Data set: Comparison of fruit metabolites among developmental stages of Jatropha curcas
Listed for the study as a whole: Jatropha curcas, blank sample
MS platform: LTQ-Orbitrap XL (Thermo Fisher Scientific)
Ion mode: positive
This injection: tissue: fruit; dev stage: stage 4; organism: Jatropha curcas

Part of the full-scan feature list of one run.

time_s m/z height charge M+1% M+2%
12 235.174 4.3e4 - - -
29 173.030 3.3e5 - - -
54 132.004 4.6e5 1 2 -
54 416.953 4.7e4 - - -
56 158.006 5.7e4 - - -
64 132.004 4.7e5 - - -
64 102.013 3.3e5 - - -
72 116.976 6.9e4 - - -
79 116.976 6.5e4 - - -
81 158.000 4.7e4 - - -
83 132.004 4.2e5 - - -
94 176.013 1.5e5 - - -
94 235.175 8.3e4 - - -
94 158.000 5.6e4 - - -
100 235.186 7.4e4 - - -
100 235.174 5.9e4 - - -
121 103.112 2.6e5 - - -
130 103.112 3.0e5 - - -
141 235.186 6.6e4 - - -
145 235.175 6.7e4 - - -
159 116.976 5.8e4 - - -
166 103.112 4.2e5 - - -
166 132.004 2.6e5 - - -
166 553.929 5.1e4 - - -
174 125.986 1.3e5 - - -
174 235.175 5.3e4 - - -
179 182.985 1.5e5 - - -
187 269.247 4.9e4 - - -
204 130.008 3.8e5 - - -
204 235.186 6.3e4 - - -
206 134.987 3.2e5 - - -
210 119.107 6.4e4 - - -
213 300.289 5.2e4 - - -
215 176.032 1.3e5 - - -
215 558.585 4.4e4 - - -
223 553.595 6.1e4 - - -
227 171.149 3.8e5 - - -
227 235.174 5.9e4 - - -
231 553.261 6.9e4 - - -
234 130.008 3.4e5 - - -
234 266.123 4.4e4 - - -
240 116.976 5.0e4 - - -
249 564.602 4.8e4 - - -
251 204.027 1.9e5 - - -
251 223.058 8.3e4 - - -
251 131.052 7.3e4 - - -
253 195.063 7.9e4 - - -
253 119.107 7.1e4 - - -
253 412.202 5.5e4 - - -
253 181.011 5.0e4 - - -
255 171.149 4.8e5 - - -
255 130.008 3.3e5 - - -
255 328.321 1.5e5 - - -
255 134.063 8.4e4 - - -
255 208.191 7.4e4 - - -
255 150.058 5.6e4 - - -
255 415.197 4.9e4 - - -
257 235.186 6.4e4 - - -
259 176.032 1.7e5 - - -
259 127.039 6.4e4 - - -
259 437.345 5.8e4 - - -
261 102.013 1.2e5 - - -
264 195.088 1.6e5 - - -
266 166.035 7.8e4 - - -
266 235.175 6.2e4 - - -
266 104.115 5.4e4 - - -
270 834.909 7.7e4 - - -
270 546.278 4.8e4 - - -
272 551.853 9.0e4 2 52 -
272 255.232 8.6e4 - - -
274 1123.678 9.4e4 1 66 25
274 1080.552 4.5e4 - - -
276 110.009 2.1e5 - - -
276 195.621 7.6e4 - - -
276 102.093 4.4e4 - - -
277 170.066 4.6e5 - - -
277 111.009 1.3e5 - - -
277 146.165 1.1e5 - - -
279 411.454 3.4e5 - - -
279 548.604 3.1e5 3 51 -
279 411.705 1.6e5 - - -
281 562.337 3.6e5 2 70 -
281 217.989 4.9e4 - - -
282 161.030 6.5e4 - - -
284 223.993 1.3e5 - - -
284 235.186 8.1e4 - - -
284 255.939 6.8e4 - - -
284 119.515 5.3e4 - - -
284 570.595 5.0e4 3 99 -
284 586.264 4.9e4 - - -
286 122.537 1.0e5 - - -
286 194.147 7.9e4 - - -
286 265.011 7.2e4 - - -
286 244.003 6.8e4 - - -
286 249.046 6.5e4 - - -
286 248.157 5.5e4 - - -
286 284.027 4.9e4 - - -
287 418.438 1.2e5 - - -
287 444.984 9.7e4 - - -
287 338.968 8.1e4 - - -
287 433.935 7.6e4 - - -
287 460.933 6.5e4 2 93 -
287 253.485 6.2e4 - - -
287 640.883 6.1e4 - - -
287 445.985 4.7e4 - - -
288 410.924 3.0e5 - - -
288 339.968 2.1e5 - - -
288 122.532 2.0e5 - - -
288 498.907 1.9e5 - - -
288 184.960 1.9e5 - - -
288 280.980 1.6e5 2 37 -
288 112.068 1.5e5 - - -
288 183.964 1.4e5 - - -
288 475.929 1.4e5 2 47 -
288 400.940 1.2e5 - - -
288 102.055 1.1e5 - - -
288 582.895 1.1e5 2 101 -
288 281.978 9.9e4 2 43 -
288 110.509 9.9e4 - - -
288 451.951 9.2e4 - - -
288 394.960 8.9e4 2 54 -
288 151.024 8.0e4 - - -
288 610.890 7.5e4 - - -
288 267.981 7.4e4 - - -
288 474.430 7.3e4 - - -
288 447.935 6.9e4 - - -
288 199.237 6.9e4 - - -
288 381.962 6.9e4 - - -
288 290.984 6.6e4 - - -
288 548.416 6.4e4 - - -
288 126.040 5.8e4 - - -
288 612.888 5.4e4 - - -
288 170.030 5.1e4 - - -
288 575.413 4.7e4 - - -
288 553.935 4.3e4 - - -
290 197.041 5.0e5 1 14 12
290 151.039 4.4e5 1 15 91
290 261.031 3.7e5 1 25 22
290 218.984 3.6e5 1 24 21
290 132.999 3.5e5 1 12 19
290 151.041 3.4e5 - - -
290 151.029 3.0e5 - - -
290 228.109 2.7e5 - - -
290 139.528 2.6e5 - - -
290 151.030 2.4e5 - - -
290 171.044 2.1e5 - - -
290 151.043 2.1e5 - - -
290 497.910 2.1e5 - - -
290 395.961 1.7e5 - - -
290 546.418 1.4e5 2 108 -
290 532.920 1.3e5 1 50 -
290 417.940 1.3e5 - - -
290 287.045 1.2e5 - - -
290 143.051 1.2e5 - - -
290 289.985 9.7e4 - - -
290 366.965 9.3e4 2 75 -
290 396.962 9.0e4 - - -
290 151.026 8.9e4 - - -
290 413.922 7.9e4 - - -
290 380.963 7.7e4 2 77 -
290 433.435 7.2e4 - - -
290 611.892 7.0e4 - - -
290 103.051 6.7e4 - - -
290 287.960 6.6e4 - - -
290 109.522 6.3e4 - - -
290 446.936 6.0e4 - - -
290 402.937 5.9e4 - - -
290 347.476 5.8e4 - - -
290 554.900 5.7e4 - - -
290 489.927 5.6e4 - - -
290 314.954 5.2e4 - - -
290 298.941 4.9e4 - - -
290 577.239 4.9e4 - - -
290 698.875 4.7e4 - - -
290 669.881 4.5e4 - - -
290 544.924 4.4e4 - - -
291 105.004 4.0e5 1 11 13
291 303.078 3.5e5 1 25 29
291 496.910 3.0e5 - - -
291 188.077 2.8e5 - - -
291 383.930 2.7e5 - - -
291 442.987 2.3e5 1 46 -
291 175.046 2.3e5 - - -
291 227.985 2.1e5 - - -
291 123.041 1.8e5 - - -
291 269.011 1.8e5 - - -
291 216.072 1.7e5 - - -
291 134.045 1.6e5 - - -
291 119.014 1.6e5 - - -
291 211.093 1.5e5 - - -
291 431.437 1.4e5 - - -
291 131.023 1.3e5 - - -
291 427.951 1.2e5 - - -
291 431.938 1.2e5 2 76 -
291 545.918 1.1e5 - - -
291 269.995 1.1e5 - - -
291 288.042 1.1e5 - - -
291 339.469 1.1e5 - - -
291 338.971 1.1e5 - - -
291 524.905 1.0e5 - - -
